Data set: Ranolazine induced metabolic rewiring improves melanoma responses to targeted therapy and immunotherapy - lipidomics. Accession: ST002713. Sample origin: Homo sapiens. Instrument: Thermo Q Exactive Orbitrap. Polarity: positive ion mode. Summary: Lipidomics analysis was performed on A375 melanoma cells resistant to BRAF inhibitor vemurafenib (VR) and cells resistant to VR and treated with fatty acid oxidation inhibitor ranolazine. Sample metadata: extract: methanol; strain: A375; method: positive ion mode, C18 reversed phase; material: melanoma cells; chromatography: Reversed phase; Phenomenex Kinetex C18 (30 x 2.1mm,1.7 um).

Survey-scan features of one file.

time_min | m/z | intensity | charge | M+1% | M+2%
1.63 | 344.2438 | 2.8e4 | - | - | -
1.63 | 449.2502 | 2.8e4 | - | - | -
1.63 | 485.3595 | 2.8e4 | - | - | -
1.63 | 388.2697 | 2.7e4 | - | - | -
1.63 | 461.3225 | 2.7e4 | - | - | -
1.63 | 421.2917 | 2.5e4 | - | - | -
1.63 | 167.1434 | 2.3e4 | - | - | -
1.63 | 332.1709 | 2.2e4 | - | - | -
1.63 | 487.2667 | 2.1e4 | - | - | -
1.63 | 211.1444 | 2.1e4 | - | - | -
1.63 | 472.3276 | 2.1e4 | - | - | -
1.65 | 243.1597 | 1.1e5 | - | - | -
1.65 | 526.4320 | 8.5e4 | 1 | 35 | -
1.65 | 570.4579 | 7.9e4 | 1 | 35 | -
1.65 | 510.3572 | 6.7e4 | - | - | -
1.65 | 219.0909 | 5.7e4 | - | - | -
1.65 | 132.1334 | 3.1e4 | - | - | -
1.65 | 379.3214 | 3.0e4 | - | - | -
1.65 | 251.1859 | 2.7e4 | - | - | -
1.65 | 360.2385 | 2.6e4 | - | - | -
1.65 | 161.1328 | 2.5e4 | - | - | -
1.65 | 230.1756 | 2.5e4 | - | - | -
1.65 | 308.1862 | 2.5e4 | - | - | -
1.65 | 205.1228 | 2.4e4 | - | - | -
1.65 | 153.1278 | 2.4e4 | - | - | -
1.65 | 147.1171 | 2.3e4 | - | - | -
1.65 | 416.3014 | 2.2e4 | - | - | -
1.65 | 167.1547 | 1.9e4 | - | - | -
1.67 | 412.3907 | 1.7e5 | - | - | -
1.67 | 482.4063 | 1.1e5 | 1 | 28 | -
1.67 | 229.1440 | 9.3e4 | - | - | -
1.67 | 650.4404 | 9.1e4 | - | - | -
1.67 | 360.3630 | 5.6e4 | - | - | -
1.67 | 139.1233 | 5.0e4 | - | - | -
1.67 | 319.3002 | 4.9e4 | - | - | -
1.67 | 173.1177 | 2.5e4 | - | - | -
1.67 | 270.1705 | 2.3e4 | - | - | -
1.67 | 419.3159 | 2.2e4 | - | - | -
1.67 | 150.0917 | 2.1e4 | - | - | -
1.69 | 508.3779 | 1.1e5 | - | - | -
1.69 | 463.1316 | 6.6e4 | - | - | -
1.69 | 506.3619 | 5.6e4 | - | - | -
1.69 | 139.0950 | 4.0e4 | - | - | -
1.69 | 132.1427 | 3.0e4 | - | - | -
1.69 | 402.2859 | 2.7e4 | - | - | -
1.72 | 352.3215 | 7.7e4 | - | - | -
1.72 | 676.4560 | 7.0e4 | - | - | -
1.72 | 251.0473 | 5.9e4 | - | - | -
1.72 | 271.2273 | 4.2e4 | - | - | -
1.72 | 394.3538 | 4.2e4 | - | - | -
1.72 | 152.1073 | 2.9e4 | - | - | -
1.72 | 250.1443 | 2.5e4 | - | - | -
1.72 | 226.1442 | 2.5e4 | - | - | -
1.72 | 358.2223 | 2.2e4 | - | - | -
1.72 | 235.1335 | 2.1e4 | - | - | -
1.74 | 464.3147 | 2.2e5 | 1 | 29 | -
1.74 | 438.3799 | 9.3e4 | - | - | -
1.74 | 410.3750 | 7.4e4 | - | - | -
1.74 | 250.0868 | 3.5e4 | - | - | -
1.74 | 243.1234 | 2.5e4 | - | - | -
1.74 | 185.1540 | 1.9e4 | - | - | -
1.74 | 699.2574 | 1.7e4 | - | - | -
1.76 | 485.2902 | 1.1e5 | - | - | -
1.76 | 502.3180 | 7.0e4 | - | - | -
1.76 | 628.5010 | 6.9e4 | - | - | -
1.76 | 305.2479 | 2.8e4 | - | - | -
1.76 | 267.1960 | 2.7e4 | - | - | -
1.78 | 299.2587 | 1.4e5 | - | - | -
1.78 | 339.2514 | 1.3e5 | - | - | -
1.78 | 584.4735 | 9.3e4 | - | - | -
1.78 | 380.2885 | 7.5e4 | - | - | -
1.78 | 287.2374 | 6.8e4 | - | - | -
1.78 | 396.3112 | 6.5e4 | - | - | -
1.78 | 317.2693 | 6.4e4 | - | - | -
1.78 | 297.2795 | 2.3e4 | - | - | -
1.78 | 132.1025 | 2.1e4 | - | - | -
1.78 | 351.2526 | 2.1e4 | - | - | -
1.78 | 167.0707 | 2.0e4 | - | - | -
1.80 | 540.4474 | 1.1e5 | - | - | -
1.80 | 432.2965 | 2.5e4 | - | - | -
1.80 | 395.3165 | 2.2e4 | - | - | -
1.83 | 387.3112 | 2.4e5 | - | - | -
1.83 | 496.4215 | 1.1e5 | - | - | -
1.83 | 163.1485 | 2.3e4 | - | - | -
1.85 | 452.3952 | 9.4e4 | - | - | -
1.85 | 405.2999 | 7.9e4 | - | - | -
1.85 | 222.1493 | 2.9e4 | - | - | -
1.85 | 448.2906 | 2.3e4 | - | - | -
1.87 | 400.3790 | 6.0e4 | - | - | -
1.89 | 401.2656 | 1.1e5 | - | - | -
1.91 | 256.2637 | 3.0e5 | - | - | -
1.91 | 412.3903 | 1.5e5 | 1 | 33 | -
1.91 | 430.3894 | 1.5e5 | - | - | -
1.91 | 376.3193 | 1.2e5 | - | - | -
1.91 | 354.3364 | 1.2e5 | - | - | -
1.91 | 678.4705 | 1.1e5 | - | - | -
1.91 | 255.2321 | 1.0e5 | - | - | -
1.91 | 467.2619 | 8.8e4 | - | - | -
1.91 | 495.3289 | 8.8e4 | - | - | -
1.91 | 377.2157 | 8.2e4 | - | - | -
1.91 | 507.3289 | 7.3e4 | - | - | -
1.91 | 511.3231 | 7.3e4 | - | - | -
1.91 | 339.1796 | 7.2e4 | - | - | -
1.91 | 297.1697 | 7.0e4 | - | - | -
1.91 | 403.2816 | 7.0e4 | - | - | -
1.91 | 505.2764 | 6.4e4 | - | - | -
1.91 | 497.4325 | 5.9e4 | - | - | -
1.93 | 429.2518 | 2.7e5 | 1 | 28 | -
1.93 | 759.5301 | 2.4e5 | - | - | -
1.93 | 389.3377 | 2.4e5 | - | - | -
1.93 | 413.2760 | 2.2e5 | 1 | 40 | -
1.93 | 264.2729 | 2.2e5 | - | - | -
1.93 | 735.4847 | 1.9e5 | - | - | -
1.93 | 781.5070 | 1.9e5 | - | - | -
1.93 | 746.5264 | 1.9e5 | 1 | 58 | -
1.93 | 436.2709 | 1.6e5 | - | - | -
1.93 | 427.3040 | 1.6e5 | - | - | -
1.93 | 311.2950 | 1.5e5 | - | - | -
1.93 | 484.2710 | 1.4e5 | - | - | -
1.93 | 399.1995 | 1.3e5 | - | - | -
1.93 | 418.2595 | 1.2e5 | - | - | -
1.93 | 184.0735 | 1.2e5 | - | - | -
1.93 | 537.3392 | 1.1e5 | - | - | -
1.93 | 554.4615 | 1.0e5 | - | - | -
1.93 | 719.5076 | 9.7e4 | - | - | -
1.93 | 151.1483 | 8.9e4 | - | - | -
1.93 | 395.2264 | 8.8e4 | - | - | -
1.93 | 443.2258 | 8.8e4 | - | - | -
1.93 | 455.2258 | 8.6e4 | - | - | -
1.93 | 441.2250 | 8.2e4 | - | - | -
1.93 | 297.2427 | 8.2e4 | - | - | -
1.93 | 547.3590 | 7.9e4 | - | - | -
1.93 | 397.1843 | 7.7e4 | - | - | -
1.93 | 437.2868 | 7.5e4 | - | - | -
1.93 | 561.3399 | 6.8e4 | - | - | -
1.93 | 237.2215 | 6.8e4 | - | - | -
1.93 | 439.2322 | 6.8e4 | - | - | -
1.93 | 411.1998 | 6.7e4 | - | - | -
1.93 | 383.2053 | 6.7e4 | - | - | -
1.93 | 563.3554 | 6.6e4 | - | - | -
1.93 | 383.1687 | 6.5e4 | - | - | -
1.93 | 337.2740 | 6.0e4 | - | - | -
1.93 | 395.2054 | 6.0e4 | - | - | -
1.93 | 385.2214 | 6.0e4 | - | - | -
1.93 | 199.0967 | 5.7e4 | - | - | -
1.93 | 451.3025 | 5.6e4 | - | - | -
1.93 | 178.1229 | 5.4e4 | - | - | -
1.93 | 427.2310 | 5.0e4 | - | - | -
1.93 | 377.1953 | 5.0e4 | - | - | -
1.93 | 445.2332 | 4.9e4 | - | - | -
1.93 | 471.2713 | 4.8e4 | - | - | -
1.93 | 555.3488 | 4.8e4 | - | - | -
1.93 | 357.1521 | 4.3e4 | - | - | -
1.95 | 745.6118 | 1.6e5 | 1 | 42 | -
1.95 | 475.3020 | 1.5e5 | 1 | 36 | -
1.95 | 451.2655 | 1.4e5 | - | - | -
1.95 | 549.3393 | 1.1e5 | - | - | -
1.95 | 547.3240 | 9.7e4 | - | - | -
1.95 | 463.2658 | 8.4e4 | - | - | -
1.95 | 385.1838 | 8.2e4 | - | - | -
1.95 | 709.5398 | 7.7e4 | - | - | -
1.95 | 423.3839 | 7.3e4 | - | - | -
1.95 | 163.0756 | 6.9e4 | - | - | -
1.95 | 651.5364 | 6.5e4 | - | - | -
1.95 | 163.1119 | 6.4e4 | - | - | -
1.95 | 390.2127 | 6.3e4 | - | - | -
1.95 | 439.3778 | 5.8e4 | - | - | -
1.95 | 420.3324 | 5.7e4 | - | - | -
1.95 | 421.3682 | 5.6e4 | - | - | -
1.95 | 309.2794 | 5.5e4 | - | - | -
1.95 | 381.1675 | 5.5e4 | - | - | -
1.95 | 235.1697 | 5.2e4 | - | - | -
1.95 | 499.4114 | 5.2e4 | - | - | -
1.95 | 351.3268 | 5.2e4 | - | - | -
1.95 | 267.2321 | 5.1e4 | - | - | -
1.95 | 255.1225 | 4.9e4 | - | - | -
1.95 | 307.2632 | 4.9e4 | - | - | -
1.95 | 320.2075 | 4.9e4 | - | - | -
1.95 | 487.2661 | 4.8e4 | - | - | -
1.95 | 555.4733 | 4.7e4 | - | - | -
1.95 | 405.3356 | 4.2e4 | - | - | -
1.97 | 554.1764 | 2.8e5 | - | - | -
1.97 | 282.2791 | 1.3e5 | - | - | -
1.97 | 279.2322 | 8.5e4 | - | - | -
1.97 | 375.2488 | 8.3e4 | - | - | -
1.97 | 209.1540 | 7.8e4 | - | - | -
1.97 | 429.2975 | 5.4e4 | - | - | -
1.97 | 371.1680 | 5.4e4 | - | - | -
1.97 | 219.1383 | 4.7e4 | - | - | -
1.97 | 221.1540 | 4.7e4 | - | - | -
1.97 | 183.1384 | 4.6e4 | - | - | -
1.97 | 469.2774 | 4.5e4 | - | - | -
1.97 | 577.3349 | 4.4e4 | - | - | -
1.97 | 179.1432 | 4.2e4 | - | - | -
1.99 | 413.3242 | 8.5e4 | - | - | -
1.99 | 355.1740 | 6.7e4 | - | - | -
1.99 | 391.3427 | 6.5e4 | - | - | -
1.99 | 309.1309 | 6.4e4 | - | - | -
1.99 | 283.1157 | 6.1e4 | - | - | -
1.99 | 393.2231 | 5.8e4 | - | - | -
1.99 | 407.2397 | 5.6e4 | - | - | -
1.99 | 337.1627 | 5.3e4 | - | - | -
1.99 | 293.2106 | 4.5e4 | - | - | -
1.99 | 407.2770 | 4.2e4 | - | - | -
1.99 | 569.4540 | 4.1e4 | - | - | -
2.02 | 489.3176 | 7.8e4 | - | - | -
2.02 | 295.1530 | 5.5e4 | - | - | -
2.02 | 173.1175 | 3.9e4 | - | - | -
2.04 | 493.3128 | 1.1e5 | - | - | -
2.04 | 247.2422 | 1.0e5 | - | - | -
2.04 | 321.2407 | 5.2e4 | - | - | -
2.04 | 214.1440 | 4.5e4 | - | - | -
2.04 | 345.1900 | 3.7e4 | - | - | -
2.06 | 327.2899 | 2.2e5 | - | - | -
2.06 | 345.3001 | 1.7e5 | - | - | -
2.06 | 539.4792 | 1.3e5 | - | - | -
2.06 | 403.1941 | 9.4e4 | - | - | -
2.06 | 343.1738 | 7.0e4 | - | - | -
2.06 | 387.1996 | 6.8e4 | - | - | -
2.06 | 253.1802 | 6.2e4 | - | - | -
2.06 | 401.2157 | 6.1e4 | - | - | -
2.06 | 569.4895 | 5.7e4 | - | - | -
2.06 | 448.2545 | 5.4e4 | - | - | -
2.06 | 437.2513 | 5.0e4 | - | - | -
2.06 | 441.2102 | 4.7e4 | - | - | -
2.06 | 423.2145 | 4.4e4 | - | - | -
2.06 | 425.2522 | 4.0e4 | - | - | -
2.08 | 455.3349 | 2.8e5 | - | - | -
2.08 | 439.2664 | 1.7e5 | - | - | -
2.08 | 473.2261 | 1.4e5 | - | - | -
2.08 | 383.3307 | 1.3e5 | - | - | -
2.08 | 389.2286 | 1.1e5 | - | - | -
2.08 | 381.1895 | 7.2e4 | - | - | -
2.08 | 297.1313 | 7.0e4 | - | - | -
2.08 | 411.2251 | 6.6e4 | - | - | -
2.08 | 457.2912 | 5.7e4 | - | - | -
2.08 | 443.2763 | 4.9e4 | - | - | -
2.08 | 583.5054 | 4.5e4 | - | - | -
2.10 | 438.2441 | 1.7e5 | - | - | -
2.10 | 459.2703 | 1.3e5 | - | - | -
2.10 | 340.3944 | 1.2e5 | - | - | -
2.10 | 457.2410 | 9.1e4 | - | - | -
2.10 | 295.1154 | 8.0e4 | - | - | -
2.10 | 391.2441 | 7.8e4 | - | - | -
2.10 | 339.1424 | 7.6e4 | - | - | -
2.10 | 385.2346 | 5.6e4 | - | - | -
2.10 | 309.1696 | 5.3e4 | - | - | -
2.10 | 271.2271 | 5.0e4 | - | - | -
2.10 | 285.1321 | 4.5e4 | - | - | -
2.10 | 433.2907 | 4.4e4 | - | - | -
2.10 | 335.1258 | 3.9e4 | - | - | -
2.12 | 417.2599 | 1.3e5 | - | - | -
2.12 | 363.2525 | 1.3e5 | - | - | -
2.12 | 377.2289 | 1.2e5 | - | - | -
2.12 | 228.1961 | 1.2e5 | - | - | -
2.12 | 329.1577 | 1.2e5 | - | - | -
2.12 | 341.1579 | 8.9e4 | - | - | -
2.12 | 323.1470 | 6.7e4 | - | - | -
2.12 | 345.2026 | 5.9e4 | - | - | -
2.12 | 408.3089 | 5.6e4 | - | - | -
2.12 | 345.1526 | 4.9e4 | - | - | -
2.12 | 527.4431 | 4.4e4 | - | - | -
2.14 | 719.5607 | 2.9e5 | - | - | -
2.14 | 284.2950 | 2.5e5 | - | - | -
2.14 | 754.6362 | 1.9e5 | - | - | -
2.14 | 419.2402 | 9.4e4 | - | - | -
2.14 | 393.2981 | 9.0e4 | - | - | -
2.14 | 393.3726 | 6.2e4 | - | - | -
2.14 | 359.2181 | 5.5e4 | - | - | -
2.14 | 219.0907 | 5.4e4 | - | - | -
2.16 | 714.6068 | 1.1e5 | - | - | -
2.16 | 729.4328 | 9.2e4 | - | - | -
2.16 | 269.1749 | 8.0e4 | - | - | -
2.16 | 223.1695 | 7.1e4 | - | - | -
2.16 | 309.2066 | 6.6e4 | - | - | -
2.16 | 447.3818 | 5.7e4 | - | - | -
2.16 | 199.1332 | 5.5e4 | - | - | -
2.16 | 131.1182 | 5.5e4 | - | - | -
2.16 | 239.1645 | 5.3e4 | - | - | -
2.16 | 149.0963 | 5.1e4 | - | - | -
2.16 | 250.1440 | 4.9e4 | - | - | -
2.16 | 149.1327 | 4.9e4 | - | - | -
2.16 | 355.2118 | 4.6e4 | - | - | -
2.16 | 525.3020 | 4.6e4 | - | - | -
2.16 | 404.2281 | 4.3e4 | - | - | -
2.16 | 183.1383 | 4.3e4 | - | - | -
2.18 | 221.2226 | 3.0e5 | - | - | -
2.18 | 358.2018 | 2.8e5 | 1 | 39 | -
2.18 | 395.3891 | 2.6e5 | 1 | 30 | -
2.18 | 763.5659 | 2.5e5 | 1 | 52 | -
2.18 | 818.5663 | 2.1e5 | - | - | -
2.18 | 326.3051 | 2.0e5 | - | - | -
2.18 | 417.3688 | 1.7e5 | - | - | -
2.18 | 277.2851 | 1.7e5 | - | - | -
2.18 | 381.0925 | 1.5e5 | - | - | -
2.18 | 381.5092 | 1.4e5 | - | - | -
2.18 | 741.6408 | 1.4e5 | - | - | -
2.18 | 194.1178 | 1.4e5 | - | - | -
2.18 | 283.2635 | 1.3e5 | - | - | -
2.18 | 399.1778 | 1.1e5 | - | - | -
2.18 | 802.5881 | 1.1e5 | - | - | -
2.18 | 791.5467 | 1.0e5 | - | - | -
2.18 | 290.2694 | 1.0e5 | - | - | -
2.18 | 531.3290 | 9.9e4 | - | - | -
2.18 | 288.2537 | 9.5e4 | - | - | -
2.18 | 441.3083 | 9.3e4 | - | - | -
2.18 | 141.0911 | 9.2e4 | - | - | -
2.18 | 165.0912 | 9.0e4 | - | - | -
2.18 | 137.1327 | 8.9e4 | - | - | -
2.18 | 815.5925 | 8.7e4 | - | - | -
2.18 | 801.6752 | 8.4e4 | - | - | -
2.18 | 185.1175 | 8.2e4 | - | - | -
2.18 | 311.1856 | 7.8e4 | - | - | -
2.18 | 455.2614 | 7.8e4 | - | - | -
2.18 | 593.3652 | 7.6e4 | - | - | -
2.18 | 269.2115 | 7.3e4 | - | - | -
2.18 | 517.3492 | 7.1e4 | - | - | -
2.18 | 461.2501 | 6.5e4 | - | - | -
2.18 | 355.2851 | 6.4e4 | - | - | -
2.18 | 135.0806 | 6.2e4 | - | - | -
2.18 | 307.1905 | 6.1e4 | - | - | -
2.18 | 161.0962 | 6.1e4 | - | - | -
2.18 | 551.3194 | 6.0e4 | - | - | -
2.18 | 323.1852 | 5.9e4 | - | - | -
2.18 | 369.1532 | 5.4e4 | - | - | -
2.18 | 171.1381 | 5.3e4 | - | - | -
2.18 | 207.1383 | 5.3e4 | - | - | -
2.18 | 310.3108 | 5.2e4 | - | - | -
2.18 | 413.2166 | 5.2e4 | - | - | -
2.18 | 213.1852 | 5.2e4 | - | - | -
2.18 | 597.5211 | 4.9e4 | - | - | -
2.18 | 211.1695 | 4.8e4 | - | - | -
2.18 | 288.1807 | 4.6e4 | - | - | -
2.18 | 166.0865 | 4.4e4 | - | - | -
2.18 | 603.3502 | 4.3e4 | - | - | -
2.18 | 399.2499 | 4.3e4 | - | - | -
2.18 | 377.1960 | 4.1e4 | - | - | -
2.20 | 478.3168 | 1.6e5 | - | - | -
2.20 | 457.2828 | 1.4e5 | - | - | -
2.20 | 155.1068 | 1.2e5 | - | - | -
2.20 | 507.2923 | 9.5e4 | - | - | -
2.20 | 465.2820 | 7.9e4 | - | - | -
2.20 | 283.1540 | 7.5e4 | - | - | -
2.20 | 313.1641 | 7.4e4 | - | - | -
2.20 | 465.4313 | 6.8e4 | - | - | -
2.20 | 415.1945 | 6.2e4 | - | - | -
2.20 | 418.2439 | 5.9e4 | - | - | -
2.20 | 553.4953 | 5.4e4 | - | - | -
2.20 | 201.1125 | 5.3e4 | - | - | -
2.20 | 205.1226 | 4.8e4 | - | - | -
2.20 | 531.2941 | 4.0e4 | - | - | -
2.23 | 151.1119 | 7.1e4 | - | - | -
2.23 | 375.2129 | 6.4e4 | - | - | -
2.23 | 425.2157 | 5.5e4 | - | - | -
2.23 | 545.3448 | 4.6e4 | - | - | -
2.23 | 155.0704 | 4.6e4 | - | - | -
2.25 | 463.3014 | 2.3e5 | 1 | 33 | -
2.25 | 466.2761 | 1.5e5 | - | - | -
2.25 | 501.2565 | 6.9e4 | - | - | -
2.25 | 302.1967 | 5.8e4 | - | - | -
2.25 | 281.1375 | 5.8e4 | - | - | -
2.25 | 367.2112 | 5.4e4 | - | - | -
2.25 | 281.1749 | 5.4e4 | - | - | -
2.25 | 369.2276 | 5.0e4 | - | - | -
2.27 | 479.2974 | 1.3e5 | - | - | -
2.27 | 473.2863 | 1.2e5 | - | - | -
2.27 | 509.3081 | 1.0e5 | - | - | -
2.27 | 485.2720 | 8.9e4 | - | - | -
2.27 | 449.2499 | 7.7e4 | - | - | -
2.27 | 392.2281 | 7.4e4 | - | - | -
2.27 | 325.1630 | 6.3e4 | - | - | -
2.27 | 369.1893 | 6.2e4 | - | - | -
2.27 | 346.2232 | 4.9e4 | - | - | -
2.27 | 260.1495 | 4.4e4 | - | - | -
2.29 | 473.3248 | 1.5e5 | - | - | -
2.29 | 491.2972 | 1.5e5 | - | - | -
2.29 | 447.2705 | 1.5e5 | - | - | -
2.29 | 729.4691 | 1.4e5 | - | - | -
2.29 | 492.3402 | 1.4e5 | - | - | -
2.29 | 581.5260 | 1.2e5 | - | - | -
2.29 | 362.2174 | 1.1e5 | - | - | -
2.29 | 325.2010 | 8.8e4 | - | - | -
2.29 | 611.5362 | 7.6e4 | - | - | -
2.29 | 175.1120 | 6.9e4 | - | - | -
2.29 | 595.3811 | 6.9e4 | - | - | -
2.29 | 565.3343 | 6.9e4 | - | - | -
2.29 | 221.1175 | 6.4e4 | - | - | -
2.29 | 332.2076 | 6.0e4 | - | - | -
2.29 | 301.1646 | 6.0e4 | - | - | -
2.29 | 357.1900 | 5.9e4 | - | - | -
2.29 | 367.3365 | 5.5e4 | - | - | -
2.29 | 432.2594 | 5.4e4 | - | - | -
2.29 | 227.1645 | 5.4e4 | - | - | -
2.29 | 493.2768 | 5.0e4 | - | - | -
2.29 | 329.1962 | 4.8e4 | - | - | -
2.31 | 657.2352 | 1.9e5 | - | - | -
2.31 | 251.1281 | 1.4e5 | - | - | -
2.31 | 489.2816 | 1.1e5 | - | - | -
2.31 | 513.3014 | 9.0e4 | - | - | -
2.31 | 431.2757 | 8.7e4 | - | - | -
